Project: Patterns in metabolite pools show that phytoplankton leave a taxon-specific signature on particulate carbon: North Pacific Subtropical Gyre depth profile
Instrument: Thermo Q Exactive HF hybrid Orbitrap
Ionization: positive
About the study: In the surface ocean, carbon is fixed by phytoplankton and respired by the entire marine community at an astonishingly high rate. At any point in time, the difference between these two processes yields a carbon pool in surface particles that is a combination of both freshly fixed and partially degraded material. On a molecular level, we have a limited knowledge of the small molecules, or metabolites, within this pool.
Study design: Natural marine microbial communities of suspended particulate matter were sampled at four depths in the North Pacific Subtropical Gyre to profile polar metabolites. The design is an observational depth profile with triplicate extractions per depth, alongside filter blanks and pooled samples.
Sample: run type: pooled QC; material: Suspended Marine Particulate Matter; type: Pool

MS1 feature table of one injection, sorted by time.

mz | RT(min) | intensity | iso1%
375.214 | 3.22 | 6.4e4 | -
176.103 | 3.22 | 5.2e4 | -
110.522 | 3.23 | 8.2e4 | -
153.077 | 3.23 | 5.8e4 | -
185.104 | 3.23 | 5.3e4 | -
137.108 | 3.23 | 4.1e4 | -
123.056 | 3.23 | 4.8e5 | -
98.061 | 3.23 | 4.1e5 | -
115.051 | 3.23 | 3.5e5 | -
112.076 | 3.23 | 3.2e5 | -
141.055 | 3.23 | 2.8e5 | -
113.024 | 3.23 | 2.8e5 | -
101.060 | 3.23 | 2.8e5 | -
112.040 | 3.23 | 2.6e5 | -
97.029 | 3.23 | 2.3e5 | -
128.071 | 3.23 | 2.3e5 | -
114.055 | 3.23 | 2.2e5 | -
140.071 | 3.23 | 2.0e5 | -
125.060 | 3.23 | 2.0e5 | -
97.065 | 3.23 | 1.8e5 | -
124.040 | 3.23 | 1.6e5 | -
144.066 | 3.23 | 1.5e5 | -
132.066 | 3.23 | 1.4e5 | -
115.076 | 3.23 | 1.4e5 | -
143.070 | 3.23 | 1.4e5 | -
139.076 | 3.23 | 1.3e5 | -
116.107 | 3.23 | 1.1e5 | -
155.070 | 3.23 | 1.1e5 | -
142.086 | 3.23 | 1.0e5 | -
138.055 | 3.23 | 9.9e4 | -
157.086 | 3.23 | 9.7e4 | -
153.091 | 3.23 | 9.6e4 | -
117.103 | 3.23 | 9.4e4 | -
123.044 | 3.23 | 9.3e4 | -
139.087 | 3.23 | 9.0e4 | -
144.102 | 3.23 | 8.4e4 | -
153.055 | 3.23 | 8.4e4 | -
132.102 | 3.23 | 8.3e4 | -
169.097 | 3.23 | 8.0e4 | -
448.351 | 3.23 | 8.0e4 | -
177.055 | 3.23 | 7.4e4 | -
169.086 | 3.23 | 7.3e4 | -
151.076 | 3.23 | 7.3e4 | -
137.060 | 3.23 | 7.1e4 | -
153.066 | 3.23 | 6.5e4 | -
137.071 | 3.23 | 6.0e4 | -
101.035 | 3.23 | 5.8e4 | -
171.102 | 3.23 | 4.5e4 | -
181.086 | 3.23 | 4.3e4 | -
173.081 | 3.23 | 4.3e4 | -
153.102 | 3.23 | 4.1e4 | -
139.050 | 3.23 | 3.8e4 | -
183.989 | 3.23 | 3.8e4 | -
243.207 | 3.24 | 1.7e5 | -
334.140 | 3.24 | 1.1e5 | -
120.056 | 3.25 | 4.1e4 | -
393.153 | 3.26 | 7.2e4 | -
302.208 | 3.26 | 5.7e4 | -
153.128 | 3.26 | 3.9e4 | -
114.067 | 3.27 | 5.5e5 | 4
100.087 | 3.27 | 4.3e5 | -
144.113 | 3.27 | 3.1e5 | -
115.087 | 3.27 | 2.9e5 | -
130.134 | 3.27 | 1.2e5 | -
110.522 | 3.27 | 1.1e5 | -
168.113 | 3.27 | 1.1e5 | -
174.088 | 3.27 | 8.7e4 | -
154.061 | 3.27 | 4.2e4 | -
113.108 | 3.27 | 3.7e5 | 6
139.098 | 3.27 | 2.8e5 | -
172.108 | 3.27 | 2.5e5 | -
144.077 | 3.27 | 1.3e5 | -
96.081 | 3.27 | 1.2e5 | -
95.061 | 3.27 | 1.1e5 | -
166.098 | 3.27 | 9.3e4 | -
156.113 | 3.27 | 7.7e4 | -
172.072 | 3.27 | 5.5e4 | -
96.069 | 3.27 | 4.3e4 | -
102.075 | 3.28 | 9.6e4 | -
155.093 | 3.29 | 1.2e5 | -
154.134 | 3.29 | 7.7e4 | -
115.123 | 3.29 | 4.1e4 | -
170.093 | 3.30 | 2.2e5 | -
158.093 | 3.30 | 2.2e5 | -
145.097 | 3.30 | 1.7e5 | -
183.124 | 3.30 | 1.3e5 | -
185.140 | 3.30 | 7.5e4 | -
168.077 | 3.30 | 7.3e4 | -
173.092 | 3.30 | 6.6e4 | -
199.119 | 3.30 | 6.1e4 | -
182.093 | 3.30 | 4.8e4 | -
184.108 | 3.30 | 7.4e4 | -
120.024 | 3.32 | 6.3e4 | -
142.061 | 3.32 | 7.3e4 | -
171.088 | 3.32 | 4.0e4 | -
130.061 | 3.34 | 1.2e5 | -
211.119 | 3.34 | 6.0e4 | -
110.522 | 3.35 | 1.1e5 | -
313.129 | 3.35 | 7.0e4 | -
95.086 | 3.37 | 1.2e5 | -
